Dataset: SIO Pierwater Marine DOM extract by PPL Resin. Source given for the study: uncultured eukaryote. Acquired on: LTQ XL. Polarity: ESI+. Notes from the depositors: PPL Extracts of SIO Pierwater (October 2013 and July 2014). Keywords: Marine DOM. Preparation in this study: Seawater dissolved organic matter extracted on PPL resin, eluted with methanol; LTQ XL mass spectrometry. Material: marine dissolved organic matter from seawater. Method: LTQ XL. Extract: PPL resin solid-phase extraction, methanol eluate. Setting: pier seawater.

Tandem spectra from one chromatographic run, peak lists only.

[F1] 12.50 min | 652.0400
|m/z (Th)|I(rel) [%]|
|:---|:---|
|491.061|5|
|505.370|5|
|519.367|5|
|523.459|8|
|524.444|5|
|547.407|5|
|563.334|6|
|575.381|7|
|577.408|16|
|578.461|6|
|587.361|6|
|588.398|4|
|589.446|9|
|590.404|7|
|591.365|20|
|592.354|8|
|601.321|6|
|602.227|4|
|607.385|31|
|608.396|15|
|615.434|10|
|616.394|8|
|619.364|100|
|620.383|61|
|621.503|6|
|633.377|64|
|634.416|47|
|635.442|5|

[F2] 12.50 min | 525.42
|m/z (Th)|I(rel) [%]|
|:---|:---|
|349.264|6|
|363.003|5|
|365.319|6|
|367.158|4|
|397.366|7|
|405.323|5|
|407.225|4|
|413.307|4|
|421.337|8|
|423.306|5|
|435.315|6|
|437.277|10|
|447.474|5|
|449.436|7|
|451.316|21|
|452.386|7|
|461.083|5|
|463.275|14|
|465.335|49|
|475.272|11|
|479.227|7|
|481.292|24|
|489.372|8|
|493.288|100|
|495.255|5|
|497.363|5|
|507.397|61|
|508.424|6|

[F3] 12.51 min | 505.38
|m/z (Th)|I(rel) [%]|
|:---|:---|
|359.230|4|
|375.282|5|
|377.200|8|
|389.328|5|
|399.397|4|
|401.313|7|
|403.300|8|
|405.367|4|
|417.344|10|
|429.440|10|
|431.445|13|
|443.276|16|
|445.282|32|
|446.227|5|
|447.296|6|
|455.290|5|
|459.293|5|
|461.326|43|
|469.252|8|
|473.232|100|
|474.277|5|
|475.443|7|
|477.351|8|
|487.260|67|
|488.393|8|

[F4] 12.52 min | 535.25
|m/z (Th)|I(rel) [%]|
|:---|:---|
|347.250|4|
|403.273|5|
|407.382|7|
|431.333|7|
|433.286|7|
|445.311|5|
|447.246|7|
|459.288|10|
|460.333|6|
|461.437|22|
|472.306|5|
|473.266|14|
|474.424|10|
|475.302|32|
|485.380|5|
|489.421|5|
|490.345|17|
|491.342|39|
|498.604|4|
|499.382|9|
|502.457|47|
|503.335|100|
|504.464|5|
|505.387|6|
|507.413|4|
|516.348|37|
|517.392|73|
|518.408|5|

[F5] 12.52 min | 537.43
|m/z (Th)|I(rel) [%]|
|:---|:---|
|409.287|8|
|433.318|6|
|435.236|7|
|449.352|11|
|461.382|8|
|463.281|21|
|475.402|15|
|477.280|29|
|479.285|5|
|487.297|4|
|491.327|5|
|493.381|28|
|501.396|8|
|505.307|100|
|506.384|5|
|507.488|6|
|519.325|65|
|520.320|4|

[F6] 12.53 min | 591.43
|m/z (Th)|I(rel) [%]|
|:---|:---|
|445.346|5|
|447.383|4|
|459.359|4|
|461.236|4|
|463.412|11|
|477.462|6|
|487.270|7|
|489.412|7|
|503.310|8|
|515.342|9|
|517.323|19|
|527.383|6|
|529.408|16|
|531.299|25|
|532.299|4|
|533.446|5|
|541.306|5|
|547.350|37|
|548.325|4|
|555.324|10|
|559.332|100|
|560.346|10|
|561.438|7|
|563.286|6|
|573.337|64|
|574.446|9|

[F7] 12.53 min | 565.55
|m/z (Th)|I(rel) [%]|
|:---|:---|
|391.249|4|
|419.246|4|
|433.248|4|
|437.380|8|
|447.374|6|
|461.264|5|
|463.353|6|
|475.320|6|
|477.386|9|
|489.383|8|
|491.371|20|
|492.354|4|
|503.343|15|
|505.429|29|
|506.376|4|
|515.264|6|
|519.291|6|
|521.319|30|
|522.345|4|
|529.438|6|
|533.287|100|
|534.278|10|
|535.407|6|
|547.305|63|
|548.287|9|

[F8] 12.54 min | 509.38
|m/z (Th)|I(rel) [%]|
|:---|:---|
|349.271|4|
|365.338|7|
|377.229|5|
|379.393|6|
|381.349|5|
|393.323|4|
|405.205|7|
|407.207|4|
|421.235|9|
|433.238|12|
|435.281|24|
|445.422|7|
|447.312|13|
|449.322|32|
|450.346|4|
|459.269|7|
|463.309|8|
|465.401|19|
|473.220|10|
|477.262|100|
|478.284|7|
|479.289|6|
|491.212|52|

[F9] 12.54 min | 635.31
|m/z (Th)|I(rel) [%]|
|:---|:---|
|461.359|4|
|489.288|6|
|505.519|4|
|507.281|9|
|531.358|5|
|533.396|5|
|545.072|6|
|547.310|7|
|559.401|8|
|561.331|17|
|571.203|6|
|573.427|15|
|574.352|5|
|575.325|24|
|576.381|6|
|585.471|7|
|589.217|6|
|590.697|5|
|591.392|35|
|599.539|14|
|602.515|23|
|603.398|100|
|604.403|11|
|616.355|14|
|617.398|67|
|618.486|11|

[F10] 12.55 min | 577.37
|m/z (Th)|I(rel) [%]|
|:---|:---|
|433.354|5|
|445.267|4|
|449.350|9|
|473.269|7|
|475.364|5|
|489.443|8|
|499.380|4|
|501.328|9|
|503.347|19|
|513.246|5|
|515.347|18|
|516.458|4|
|517.362|21|
|531.217|6|
|533.344|42|
|541.360|10|
|544.652|7|
|545.287|100|
|546.374|11|
|547.347|4|
|549.330|6|
|559.278|68|
|560.338|6|

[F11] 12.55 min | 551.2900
|m/z (Th)|I(rel) [%]|
|:---|:---|
|405.345|4|
|423.328|5|
|433.373|4|
|447.358|5|
|449.394|4|
|461.351|5|
|463.306|9|
|475.284|8|
|477.319|17|
|487.405|5|
|489.325|14|
|490.360|5|
|491.323|26|
|492.308|5|
|501.400|6|
|505.432|6|
|506.465|9|
|507.318|29|
|515.341|9|
|518.283|23|
|519.294|100|
|520.228|6|
|521.346|5|
|523.339|4|
|532.338|13|
|533.307|66|
|534.434|8|

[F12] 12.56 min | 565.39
|m/z (Th)|I(rel) [%]|
|:---|:---|
|419.272|5|
|437.245|8|
|447.288|5|
|461.433|9|
|463.398|7|
|475.288|6|
|477.337|9|
|489.356|6|
|491.263|20|
|503.424|13|
|505.317|27|
|506.333|5|
|507.316|4|
|515.377|4|
|521.300|32|
|529.413|8|
|533.261|100|
|534.317|10|
|535.446|5|
|547.280|66|
|548.292|5|

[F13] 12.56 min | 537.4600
|m/z (Th)|I(rel) [%]|
|:---|:---|
|405.370|4|
|407.414|5|
|409.274|5|
|419.252|5|
|433.350|6|
|435.357|4|
|449.257|8|
|461.349|7|
|463.422|14|
|473.259|6|
|475.229|13|
|477.248|23|
|478.335|5|
|487.294|7|
|491.336|4|
|492.733|7|
|493.386|26|
|501.384|9|
|505.296|100|
|506.249|16|
|507.365|7|
|509.305|7|
|519.284|59|
|520.174|14|

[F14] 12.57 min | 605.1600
|m/z (Th)|I(rel) [%]|
|:---|:---|
|433.427|5|
|477.314|8|
|487.433|7|
|491.472|5|
|501.306|8|
|515.265|8|
|516.454|5|
|517.323|8|
|519.363|6|
|529.353|10|
|530.442|9|
|531.361|22|
|542.425|5|
|543.341|18|
|544.364|14|
|545.387|30|
|547.390|6|
|559.439|9|
|560.387|17|
|561.482|36|
|568.733|6|
|569.511|7|
|572.391|64|
|573.336|100|
|575.384|7|
|577.525|7|
|586.367|39|
|587.345|72|

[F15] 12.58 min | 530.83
|m/z (Th)|I(rel) [%]|
|:---|:---|
|399.409|6|
|403.433|7|
|442.299|6|
|443.368|11|
|454.295|8|
|455.439|9|
|456.343|10|
|457.367|17|
|467.244|7|
|468.344|9|
|469.350|18|
|470.369|25|
|471.276|22|
|473.335|7|
|484.293|7|
|485.388|6|
|486.368|23|
|487.379|36|
|492.336|6|
|494.328|9|
|495.424|11|
|498.286|100|
|499.397|80|
|500.404|6|
|501.359|10|
|503.404|6|
|512.364|82|
|513.328|59|

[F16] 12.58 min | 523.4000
|m/z (Th)|I(rel) [%]|
|:---|:---|
|391.299|6|
|395.317|7|
|419.265|6|
|421.369|5|
|433.315|5|
|434.407|13|
|435.324|15|
|447.346|8|
|448.350|5|
|449.292|19|
|459.359|5|
|461.293|15|
|462.364|7|
|463.318|29|
|473.284|6|
|477.302|5|
|478.318|6|
|479.296|30|
|486.493|5|
|487.290|10|
|490.391|30|
|491.309|100|
|492.284|6|
|493.321|6|
|495.275|4|
|504.498|34|
|505.323|60|
|506.376|6|

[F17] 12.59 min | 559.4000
|m/z (Th)|I(rel) [%]|
|:---|:---|
|370.930|5|
|375.173|5|
|383.409|5|
|403.367|6|
|427.299|7|
|431.381|10|
|439.325|6|
|455.223|8|
|471.289|14|
|473.405|6|
|479.227|6|
|483.432|8|
|485.165|16|
|497.410|14|
|499.294|34|
|500.330|8|
|501.385|5|
|509.392|8|
|513.092|6|
|515.362|50|
|516.401|7|
|523.392|12|
|527.272|100|
|528.243|16|
|529.368|7|
|531.299|8|
|541.391|90|
|542.490|14|

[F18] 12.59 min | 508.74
|m/z (Th)|I(rel) [%]|
|:---|:---|
|363.230|8|
|380.251|8|
|405.236|10|
|406.485|7|
|407.338|8|
|419.280|6|
|421.259|9|
|432.351|7|
|433.297|10|
|434.394|14|
|435.337|24|
|446.290|12|
|447.368|16|
|448.321|24|
|449.370|33|
|458.336|8|
|459.320|7|
|463.348|7|
|464.298|27|
|465.377|27|
|472.500|6|
|473.320|9|
|476.248|98|
|477.291|100|
|479.338|6|
|481.390|9|
|490.346|75|
|491.318|63|

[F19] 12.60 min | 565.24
|m/z (Th)|I(rel) [%]|
|:---|:---|
|405.427|5|
|419.323|6|
|433.284|5|
|437.310|7|
|447.349|8|
|461.241|9|
|463.372|9|
|475.447|5|
|477.431|10|
|489.410|7|
|490.578|5|
|491.437|24|
|503.335|17|
|504.574|6|
|505.362|40|
|507.356|5|
|515.294|7|
|520.670|6|
|521.368|38|
|529.406|8|
|532.570|37|
|533.331|100|
|534.464|5|
|535.380|7|
|546.311|19|
|547.304|71|

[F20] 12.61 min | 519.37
|m/z (Th)|I(rel) [%]|
|:---|:---|
|375.277|4|
|387.314|5|
|391.166|6|
|415.133|6|
|417.305|7|
|428.985|6|
|431.297|19|
|443.266|12|
|445.271|21|
|455.329|5|
|457.431|17|
|459.212|37|
|460.380|4|
|461.243|4|
|469.296|6|
|473.420|8|
|475.250|44|
|483.335|9|
|487.199|100|
|488.314|8|
|489.315|8|
|491.343|9|
|501.231|65|

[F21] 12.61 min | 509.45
|m/z (Th)|I(rel) [%]|
|:---|:---|
|377.318|6|
|381.365|5|
|391.209|6|
|405.265|6|
|407.381|5|
|419.366|5|
|421.315|10|
|433.420|7|
|435.267|17|
|447.295|11|
|449.286|31|
|451.281|4|
|459.362|5|
|463.474|4|
|465.393|23|
|473.253|7|
|477.315|100|
|478.352|4|
|479.328|5|
|491.287|52|

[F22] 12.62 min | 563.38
|m/z (Th)|I(rel) [%]|
|:---|:---|
|417.205|5|
|435.326|7|
|447.405|5|
|459.434|7|
|461.310|8|
|473.379|5|
|475.318|11|
|477.384|4|
|487.289|9|
|489.414|20|
|491.318|4|
|499.344|5|
|501.284|18|
|503.379|29|
|505.394|6|
|517.289|6|
|519.329|33|
|527.415|8|
|531.283|100|
|532.360|7|
|533.386|8|
|535.261|6|
|545.296|60|
|546.374|6|

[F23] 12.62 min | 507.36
|m/z (Th)|I(rel) [%]|
|:---|:---|
|347.316|4|
|361.130|5|
|379.424|5|
|403.232|6|
|405.390|5|
|419.303|8|
|431.360|8|
|433.229|17|
|443.293|5|
|445.262|17|
|447.338|28|
|448.403|5|
|457.267|5|
|461.256|5|
|463.287|37|
|471.414|9|
|475.203|100|
|476.248|6|
|477.331|8|
|479.408|5|
|489.242|63|

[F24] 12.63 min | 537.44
|m/z (Th)|I(rel) [%]|
|:---|:---|
|376.995|4|
|391.279|4|
|405.367|4|
|409.357|5|
|433.349|8|
|435.341|4|
|447.401|5|
|449.380|7|
|461.343|7|
|463.313|18|
|473.320|4|
|475.275|14|
|477.283|27|
|487.337|5|
|493.295|30|
|501.305|8|
|505.268|100|
|506.314|8|
|509.309|5|
|519.300|56|
|520.437|7|

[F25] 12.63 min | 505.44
|m/z (Th)|I(rel) [%]|
|:---|:---|
|377.151|10|
|401.348|4|
|403.236|5|
|417.298|9|
|429.353|12|
|431.373|17|
|443.333|18|
|445.275|25|
|447.317|4|
|459.262|7|
|461.267|39|
|462.242|6|
|469.364|11|
|473.242|100|
|474.299|12|
|475.242|10|
|477.333|9|
|487.299|67|
|488.267|11|

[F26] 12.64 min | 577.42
|m/z (Th)|I(rel) [%]|
|:---|:---|
|431.302|5|
|445.287|6|
|449.321|9|
|459.290|5|
|461.280|4|
|473.220|5|
|475.263|5|
|487.264|4|
|489.380|12|
|501.384|11|
|503.394|18|
|513.323|4|
|515.321|16|
|517.319|29|
|518.565|5|
|533.303|34|
|541.305|9|
|545.286|100|
|546.281|7|
|547.401|4|
|549.330|6|
|559.308|59|
|560.247|7|

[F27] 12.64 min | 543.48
|m/z (Th)|I(rel) [%]|
|:---|:---|
|323.144|4|
|385.252|4|
|397.439|6|
|399.289|4|
|411.058|7|
|413.408|6|
|415.289|9|
|425.359|6|
|441.271|7|
|453.350|9|
|455.256|10|
|467.241|10|
|469.319|17|
|479.226|6|
|481.388|8|
|482.714|6|
|483.355|29|
|499.324|43|
|500.111|4|
|505.361|5|
|507.333|15|
|511.290|100|
|512.371|7|
|513.390|13|
|525.389|45|
|526.384|10|

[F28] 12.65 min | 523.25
|m/z (Th)|I(rel) [%]|
|:---|:---|
|391.425|6|
|395.285|7|
|409.282|5|
|419.386|6|
|421.270|6|
|433.492|5|
|434.488|17|
|435.394|14|
|447.232|9|
|448.399|6|
|449.341|19|
|459.050|7|
|461.370|19|
|462.478|14|
|463.405|30|
|465.346|5|
|473.308|5|
|477.251|9|
|478.403|9|
|479.296|33|
|487.406|12|
|490.506|43|
|491.332|100|
|492.344|8|
|495.405|6|
|504.403|36|
|505.285|71|
|506.350|7|

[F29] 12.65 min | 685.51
|m/z (Th)|I(rel) [%]|
|:---|:---|
|429.183|5|
|473.426|4|
|525.246|4|
|557.558|8|
|567.527|4|
|579.522|5|
|581.447|5|
|583.525|7|
|595.459|6|
|597.407|7|
|599.467|4|
|609.363|8|
|611.431|22|
|621.445|4|
|623.437|16|
|625.381|36|
|627.447|5|
|635.350|6|
|639.552|6|
|640.683|5|
|641.477|37|
|649.514|14|
|653.299|100|
|654.403|10|
|655.508|6|
|657.372|6|
|667.331|62|
|668.445|9|

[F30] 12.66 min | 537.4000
|m/z (Th)|I(rel) [%]|
|:---|:---|
|375.229|5|
|391.235|5|
|409.166|5|
|421.230|6|
|433.285|6|
|435.357|4|
|449.353|10|
|451.383|4|
|461.395|9|
|463.375|26|
|473.248|7|
|475.306|13|
|477.232|43|
|487.403|4|
|491.317|5|
|493.311|30|
|501.353|8|
|505.293|100|
|507.425|8|
|509.326|5|
|519.312|59|

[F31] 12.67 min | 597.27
|m/z (Th)|I(rel) [%]|
|:---|:---|
|407.101|5|
|421.367|5|
|425.387|6|
|449.310|5|
|451.096|7|
|465.237|5|
|467.207|5|
|469.245|6|
|481.461|7|
|491.203|5|
|493.270|6|
|495.488|6|
|509.501|7|
|521.269|6|
|523.322|17|
|533.339|5|
|535.167|8|
|537.292|33|
|547.360|9|
|551.505|7|
|553.385|28|
|561.337|13|
|564.528|16|
|565.385|100|
|566.305|12|
|569.414|12|
|578.641|14|
|579.350|83|

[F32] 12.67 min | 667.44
|m/z (Th)|I(rel) [%]|
|:---|:---|
|507.364|5|
|521.408|4|
|535.322|6|
|539.411|11|
|549.361|4|
|563.352|6|
|565.448|5|
|577.419|6|
|579.427|6|
|591.449|7|
|593.378|17|
|603.393|5|
|605.342|15|
|606.405|7|
|607.423|24|
|617.369|5|
|621.360|5|
|622.570|10|
|623.462|27|
|630.648|6|
|631.427|11|
|634.641|36|
|635.412|100|
|636.350|7|
|637.414|7|
|648.645|25|
|649.451|67|
|650.454|9|

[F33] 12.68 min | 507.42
|m/z (Th)|I(rel) [%]|
|:---|:---|
|379.255|8|
|389.149|4|
|403.255|4|
|405.321|6|
|419.374|8|
|431.338|8|
|433.385|15|
|443.228|5|
|445.329|17|
|447.282|27|
|449.315|5|
|457.387|7|
|461.239|5|
|463.342|32|
|471.257|11|
|475.264|100|
|476.264|7|
|477.340|7|
|479.328|5|
|489.309|57|

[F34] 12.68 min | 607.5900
|m/z (Th)|I(rel) [%]|
|:---|:---|
|461.332|6|
|463.298|5|
|475.346|5|
|479.427|10|
|489.431|4|
|503.409|6|
|505.337|7|
|519.443|9|
|531.445|10|
|533.345|20|
|534.379|5|
|545.417|14|
|547.397|29|
|557.337|6|
|563.341|31|
|571.369|11|
|575.332|100|
|576.413|10|
|577.462|8|
|579.419|6|
|589.392|59|
|590.344|9|

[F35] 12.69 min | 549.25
|m/z (Th)|I(rel) [%]|
|:---|:---|
|389.214|6|
|403.271|7|
|421.341|6|
|445.368|8|
|447.332|7|
|461.335|11|
|463.230|5|
|473.325|9|
|475.344|24|
|485.252|6|
|486.361|5|
|487.428|15|
|489.328|25|
|491.455|4|
|503.421|6|
|504.427|12|
|505.360|41|
|513.386|9|
|516.406|39|
|517.318|100|
|518.365|6|
|519.482|6|
|521.328|5|
|530.361|29|
|531.300|72|
|532.415|4|

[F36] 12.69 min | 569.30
|m/z (Th)|I(rel) [%]|
|:---|:---|
|324.966|6|
|435.332|4|
|439.363|5|
|467.392|6|
|481.475|8|
|489.357|5|
|493.402|5|
|495.396|14|
|496.399|5|
|497.297|5|
|505.470|5|
|507.496|12|
|508.567|6|
|509.316|26|
|510.392|9|
|519.233|9|
|525.350|39|
|531.437|6|
|533.209|15|
|536.651|8|
|537.317|100|
|538.333|12|
|539.417|5|
|541.320|9|
|550.672|12|
|551.412|69|
|552.590|9|
|554.189|6|

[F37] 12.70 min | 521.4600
|m/z (Th)|I(rel) [%]|
|:---|:---|
|393.296|9|
|417.356|4|
|433.193|7|
|445.273|7|
|447.261|11|
|459.352|13|
|461.198|25|
|462.379|4|
|471.296|5|
|475.288|5|
|477.294|31|
|478.334|5|
|485.335|5|
|489.262|100|
|490.292|9|
|491.411|4|
|493.422|6|
|503.268|52|
|504.390|10|

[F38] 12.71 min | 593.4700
|m/z (Th)|I(rel) [%]|
|:---|:---|
|435.324|5|
|465.359|5|
|475.279|4|
|487.447|6|
|489.454|6|
|505.311|8|
|517.310|6|
|519.426|17|
|521.412|5|
|529.419|6|
|531.436|13|
|533.339|27|
|535.346|4|
|543.458|7|
|547.371|7|
|549.371|30|
|550.320|4|
|557.373|10|
|561.318|100|
|562.433|13|
|563.473|5|
|565.286|6|
|575.380|57|
|576.344|7|

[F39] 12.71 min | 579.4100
|m/z (Th)|I(rel) [%]|
|:---|:---|
|393.420|4|
|403.293|5|
|431.165|4|
|433.303|5|
|435.314|5|
|447.306|6|
|451.422|5|
|461.312|7|
|475.310|6|
|477.413|6|
|491.384|10|
|503.423|8|
|505.324|23|
|517.336|18|
|519.309|38|
|529.296|5|
|533.226|4|
|535.301|33|
|543.387|12|
|547.277|100|
|548.345|6|
|549.335|5|
|551.306|5|
|561.323|61|

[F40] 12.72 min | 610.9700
|m/z (Th)|I(rel) [%]|
|:---|:---|
|465.404|11|
|479.405|8|
|480.391|6|
|482.377|8|
|483.342|8|
|493.342|7|
|507.317|11|
|519.859|8|
|521.391|8|
|523.359|11|
|535.458|12|
|536.385|15|
|537.461|25|
|547.387|6|
|548.427|10|
|549.464|16|
|550.369|28|
|551.309|33|
|565.566|7|
|566.384|26|
|567.429|25|
|574.474|15|
|575.494|12|
|578.342|100|
|579.359|95|
|583.353|6|
|592.395|71|
|593.381|58|

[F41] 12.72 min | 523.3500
|m/z (Th)|I(rel) [%]|
|:---|:---|
|389.310|4|
|391.285|7|
|395.386|5|
|405.177|5|
|416.408|5|
|417.400|5|
|419.319|8|
|421.235|8|
|433.295|5|
|434.456|21|
|435.340|16|
|447.399|9|
|449.258|30|
|459.251|6|
|461.317|19|
|463.317|32|
|465.339|4|
|473.320|6|
|477.366|6|
|479.300|31|
|486.577|4|
|487.296|9|
|490.555|16|
|491.287|100|
|492.389|5|
|493.395|7|
|505.347|52|

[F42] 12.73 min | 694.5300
|m/z (Th)|I(rel) [%]|
|:---|:---|
|551.389|5|
|563.441|4|
|566.418|9|
|567.445|5|
|577.408|5|
|605.388|5|
|606.366|5|
|618.370|7|
|620.380|9|
|621.359|14|
|630.479|4|
|632.444|8|
|633.335|8|
|634.361|16|
|635.427|12|
|644.413|9|
|650.479|24|
|651.471|13|
|658.413|11|
|659.389|7|
|661.574|9|
|662.437|100|
|663.467|43|
|664.692|4|
|665.611|6|
|676.418|73|
|677.437|23|

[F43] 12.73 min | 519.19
|m/z (Th)|I(rel) [%]|
|:---|:---|
|387.312|6|
|391.115|8|
|405.196|5|
|415.208|7|
|430.321|5|
|431.343|9|
|442.467|6|
|443.353|9|
|444.304|6|
|445.339|17|
|456.346|5|
|457.314|18|
|458.539|8|
|459.319|22|
|468.292|6|
|469.241|8|
|473.378|5|
|474.340|15|
|475.283|41|
|482.476|7|
|483.398|10|
|486.281|55|
|487.280|100|
|488.412|6|
|489.485|6|
|491.427|4|
|500.299|45|
|501.361|60|

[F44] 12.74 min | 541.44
|m/z (Th)|I(rel) [%]|
|:---|:---|
|353.124|5|
|355.156|4|
|381.413|5|
|413.381|8|
|425.367|5|
|437.336|5|
|439.291|4|
|449.186|5|
|465.383|7|
|467.396|25|
|477.238|6|
|479.226|16|
|480.360|5|
|481.366|54|
|483.253|5|
|491.432|4|
|497.345|33|
|503.432|7|
|505.417|16|
|508.731|15|
|509.363|100|
|510.422|6|
|511.398|10|
|513.240|4|
|523.453|63|
|524.434|8|

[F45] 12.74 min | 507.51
|m/z (Th)|I(rel) [%]|
|:---|:---|
|375.291|5|
|379.267|7|
|389.189|4|
|403.254|8|
|405.179|5|
|417.285|4|
|419.262|9|
|431.262|9|
|433.332|14|
|443.203|4|
|445.230|15|
|447.279|34|
|448.319|4|
|457.243|6|
|461.300|7|
|463.326|32|
|464.308|5|
|471.305|7|
|475.285|100|
|476.323|13|
|477.345|5|
|479.360|7|
|489.254|66|
|490.367|13|

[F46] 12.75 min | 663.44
|m/z (Th)|I(rel) [%]|
|:---|:---|
|475.367|4|
|491.368|4|
|535.375|13|
|559.449|4|
|573.352|4|
|575.366|7|
|587.360|9|
|589.369|13|
|599.472|5|
|601.399|16|
|602.389|5|
|603.387|23|
|604.430|5|
|613.570|7|
|617.449|5|
|618.612|11|
|619.426|32|
|620.368|5|
|626.779|5|
|627.448|13|
|630.625|33|
|631.433|100|
|632.423|11|
|633.456|7|
|635.438|5|
|644.616|26|
|645.426|65|
|646.502|9|

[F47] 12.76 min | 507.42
|m/z (Th)|I(rel) [%]|
|:---|:---|
|379.419|6|
|389.376|4|
|403.305|7|
|419.262|7|
|431.340|9|
|433.283|17|
|443.389|4|
|445.308|14|
|447.265|25|
|448.240|5|
|457.192|5|
|463.416|33|
|471.353|8|
|475.282|100|
|476.311|10|
|479.333|4|
|489.299|57|
|490.385|8|

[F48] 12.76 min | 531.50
|m/z (Th)|I(rel) [%]|
|:---|:---|
|387.301|4|
|403.358|9|
|425.318|5|
|429.286|7|
|441.360|5|
|443.323|9|
|455.225|15|
|457.361|15|
|458.345|5|
|469.289|16|
|471.262|28|
|472.373|5|
|481.191|8|
|487.305|46|
|488.362|7|
|493.301|7|
|495.232|15|
|499.292|100|
|500.278|20|
|501.308|6|
|503.315|11|
|513.299|65|
|514.372|18|

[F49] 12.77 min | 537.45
|m/z (Th)|I(rel) [%]|
|:---|:---|
|379.309|4|
|405.279|4|
|409.242|8|
|433.309|6|
|447.322|4|
|449.317|6|
|461.258|7|
|463.295|18|
|475.336|12|
|477.336|26|
|479.373|4|
|487.319|7|
|491.371|6|
|493.263|30|
|501.282|6|
|505.263|100|
|506.280|8|
|507.343|6|
|519.309|51|
|520.226|7|

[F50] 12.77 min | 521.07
|m/z (Th)|I(rel) [%]|
|:---|:---|
|363.179|5|
|417.265|9|
|431.127|9|
|432.348|7|
|433.255|10|
|444.305|7|
|445.312|15|
|446.227|10|
|447.312|16|
|458.333|10|
|459.298|21|
|460.305|15|
|461.391|23|
|471.369|6|
|475.242|9|
|476.346|17|
|477.397|37|
|484.335|8|
|485.335|6|
|488.316|81|
|489.332|100|
|490.371|7|
|491.359|6|
|492.369|7|
|493.309|6|
|502.332|53|
|503.323|67|
|504.336|7|

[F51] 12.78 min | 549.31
|m/z (Th)|I(rel) [%]|
|:---|:---|
|403.335|6|
|417.373|5|
|421.337|10|
|445.254|4|
|447.402|5|
|459.314|4|
|461.378|8|
|473.297|9|
|475.368|14|
|485.344|4|
|487.219|23|
|489.324|29|
|491.461|6|
|499.412|6|
|503.409|6|
|505.379|36|
|513.403|9|
|516.545|22|
|517.332|100|
|518.380|5|
|519.419|7|
|530.491|18|
|531.373|57|
|532.478|7|
